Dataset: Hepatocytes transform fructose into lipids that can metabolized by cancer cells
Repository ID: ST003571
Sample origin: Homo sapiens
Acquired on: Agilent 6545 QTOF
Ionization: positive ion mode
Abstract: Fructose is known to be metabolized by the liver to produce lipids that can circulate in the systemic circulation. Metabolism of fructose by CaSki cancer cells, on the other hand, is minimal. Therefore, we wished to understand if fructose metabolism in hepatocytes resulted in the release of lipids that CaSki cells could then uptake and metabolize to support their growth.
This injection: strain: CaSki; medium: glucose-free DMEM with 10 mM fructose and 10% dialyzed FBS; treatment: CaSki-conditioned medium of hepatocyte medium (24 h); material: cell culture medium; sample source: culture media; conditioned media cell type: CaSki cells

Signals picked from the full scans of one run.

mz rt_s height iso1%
634.5 535 3.5e2 -
257.3 535 3.1e2 -
227.2 536 5.3e2 -
209.2 536 4.7e2 -
820.5 536 2.9e2 -
557.9 538 3.1e2 -
528.4 538 4.4e2 -
682.8 538 2.5e2 -
557.4 539 4.0e2 -
456.8 539 3.9e2 -
224.9 539 3.4e2 -
610.8 540 3.7e2 -
257.3 540 3.0e2 -
597.4 541 3.4e2 -
858.7 542 3.3e2 -
236.9 542 3.5e2 -
535.4 545 5.8e2 -
574.4 546 6.0e2 -
660.8 546 4.2e2 -
529.4 546 3.8e2 -
610.8 546 3.1e2 -
588.8 547 2.8e2 -
224.9 550 2.7e2 -
908.6 550 2.5e2 -
513.4 551 3.6e2 -
748.8 551 5.4e2 -
484.4 551 4.2e2 -
858.7 551 3.3e2 -
1122.7 552 3.3e2 -
716.4 552 4.9e2 -
748.8 553 5.7e2 -
456.8 554 3.5e2 -
236.9 554 3.2e2 -
632.8 555 4.1e2 -
491.4 555 3.2e2 -
892.5 558 3.8e2 -
224.9 559 2.7e2 -
678.5 560 2.6e2 -
257.3 563 3.2e2 -
610.8 564 3.7e2 -
572.4 565 3.9e2 -
236.9 565 3.8e2 -
616.5 566 4.0e2 -
266.2 567 6.3e2 -
610.8 567 4.7e2 -
716.4 567 3.9e2 -
181.2 568 5.2e2 -
209.2 568 4.1e2 -
227.2 568 3.9e2 -
163.1 568 4.7e2 -
431.4 568 4.3e2 -
704.5 569 3.9e2 -
453.2 569 3.3e2 -
334.3 570 5.7e2 -
876.7 570 3.2e2 -
1122.7 570 3.1e2 -
748.8 571 5.6e2 -
540.3 571 5.4e2 -
1012.7 571 4.3e2 -
554.3 571 4.5e2 -
724.4 575 4.9e2 57
672.4 575 3.3e2 -
726.8 576 3.2e2 -
748.8 576 6.3e2 -
832.6 577 3.3e2 -
572.4 577 3.7e2 -
484.4 578 4.1e2 -
1144.7 582 3.5e2 -
236.9 582 3.5e2 -
748.8 583 5.5e2 -
1122.7 583 3.4e2 -
257.3 583 2.9e2 -
660.5 583 3.8e2 -
788.6 584 3.3e2 -
453.3 584 2.6e2 -
659.4 585 4.3e2 -
334.3 585 3.2e2 -
672.4 585 3.0e2 -
540.3 586 4.4e2 -
637.4 586 3.6e2 -
738.4 588 5.7e2 -
224.9 588 4.1e2 -
682.8 590 3.1e2 -
632.8 591 3.5e2 -
990.7 591 5.1e2 -
682.0 591 3.7e2 -
563.6 591 3.4e2 -
836.8 592 5.0e2 -
726.8 592 3.9e2 -
660.0 592 3.6e2 -
440.4 593 3.4e2 -
528.4 593 4.0e2 -
484.4 593 3.6e2 -
672.4 597 2.6e2 -
1166.7 598 3.1e2 -
224.9 598 3.0e2 -
924.8 598 3.7e2 -
638.0 599 4.9e2 -
748.8 599 4.6e2 -
836.7 599 4.1e2 -
